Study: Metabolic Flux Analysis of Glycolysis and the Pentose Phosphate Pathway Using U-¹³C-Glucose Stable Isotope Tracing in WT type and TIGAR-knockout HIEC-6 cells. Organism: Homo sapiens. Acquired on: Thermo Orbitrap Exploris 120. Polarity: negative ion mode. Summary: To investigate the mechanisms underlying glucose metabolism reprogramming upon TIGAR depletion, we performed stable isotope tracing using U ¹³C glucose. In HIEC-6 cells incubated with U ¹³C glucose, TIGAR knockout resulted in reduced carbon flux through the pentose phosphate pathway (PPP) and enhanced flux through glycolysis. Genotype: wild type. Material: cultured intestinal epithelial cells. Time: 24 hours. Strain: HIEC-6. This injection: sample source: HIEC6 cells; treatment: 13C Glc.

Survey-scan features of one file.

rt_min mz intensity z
0.37 70.8164 2.4e5 -
0.38 305.2486 1.7e6 1
0.38 239.0597 1.2e6 -
0.38 293.1799 8.4e5 1
0.38 224.0279 8.1e5 -
0.38 363.2516 7.3e5 -
0.38 309.2800 6.1e5 1
0.38 211.1340 6.0e5 -
0.38 669.4368 5.5e5 1
0.38 355.1581 5.3e5 -
0.38 383.1894 5.0e5 -
0.38 589.5179 4.1e5 -
0.38 373.0451 3.4e5 -
0.38 307.2642 3.3e5 -
0.38 353.2002 2.8e5 -
0.38 656.4436 2.4e5 -
0.38 240.0592 2.1e5 -
0.38 355.2643 2.1e5 -
0.38 323.2570 2.1e5 -
0.38 447.2703 2.1e5 -
0.38 561.4863 9.1e5 1
0.38 341.2696 7.6e5 1
0.38 840.5762 7.3e5 1
0.38 869.6027 3.8e5 -
0.38 450.3588 3.4e5 -
0.38 161.9136 3.0e5 -
0.38 381.2411 2.6e5 -
0.38 167.1441 2.5e5 -
0.38 559.4704 2.1e5 -
0.38 289.0871 2.0e5 -
0.39 201.0710 1.0e6 -
0.39 155.0269 1.0e6 -
0.39 844.6085 7.6e5 -
0.39 157.0240 3.7e5 -
0.39 341.1957 2.8e5 -
0.39 187.0976 2.5e5 -
0.39 267.2329 1.7e6 1
0.39 818.5923 1.3e6 1
0.39 816.5760 9.7e5 1
0.39 277.2172 6.5e5 -
0.39 866.5918 6.3e5 1
0.39 821.6017 6.2e5 1
0.39 431.1948 5.1e5 -
0.39 868.6067 4.2e5 -
0.39 864.5757 3.6e5 1
0.39 842.5901 3.4e5 -
0.39 796.5491 2.4e5 1
0.39 538.4114 2.2e5 -
0.39 249.1496 1.2e6 1
0.39 790.5604 1.1e6 1
0.39 770.5341 1.1e6 1
0.39 184.9843 1.1e6 -
0.39 533.4551 1.0e6 1
0.39 299.2016 7.5e5 1
0.39 353.2098 7.3e5 -
0.39 432.1921 6.4e5 -
0.39 200.0120 5.8e5 -
0.39 158.0611 4.1e5 -
0.39 411.2387 3.7e5 -
0.39 166.0509 3.6e5 -
0.39 419.2391 3.6e5 -
0.39 309.1745 3.3e5 -
0.39 843.5866 3.3e5 -
0.39 461.2937 3.0e5 -
0.39 422.3274 2.5e5 -
0.39 814.5598 2.3e5 -
0.39 408.1482 2.0e5 -
0.39 514.1956 1.9e5 -
0.40 193.0870 5.5e5 -
0.40 847.6171 4.3e5 -
0.40 845.6073 3.5e5 1
0.40 370.2784 2.7e5 -
0.40 210.1580 2.6e5 -
0.40 722.5127 2.6e5 -
0.40 748.5285 2.5e5 -
0.40 257.1395 1.9e5 -
0.40 722.5338 6.6e5 1
0.40 251.2016 6.0e5 -
0.40 239.2017 5.7e5 -
0.40 147.0452 4.6e5 -
0.40 277.1445 3.8e5 -
0.40 354.2472 3.7e5 -
0.40 697.3914 3.3e5 1
0.40 766.5391 3.1e5 -
0.40 838.5603 3.0e5 1
0.40 768.5181 2.9e5 1
0.40 313.1917 2.7e5 -
0.40 720.5176 2.6e5 -
0.40 340.2101 2.6e5 -
0.40 748.5495 2.5e5 -
0.40 481.1633 2.4e5 -
0.40 788.5442 2.2e5 -
0.40 664.4346 2.2e5 1
0.40 356.2627 2.1e5 -
0.40 208.0728 2.0e5 -
0.41 165.0409 1.1e6 -
0.41 149.0096 7.5e5 -
0.41 152.0353 7.1e5 -
0.41 299.0265 6.9e5 -
0.41 793.5702 6.2e5 1
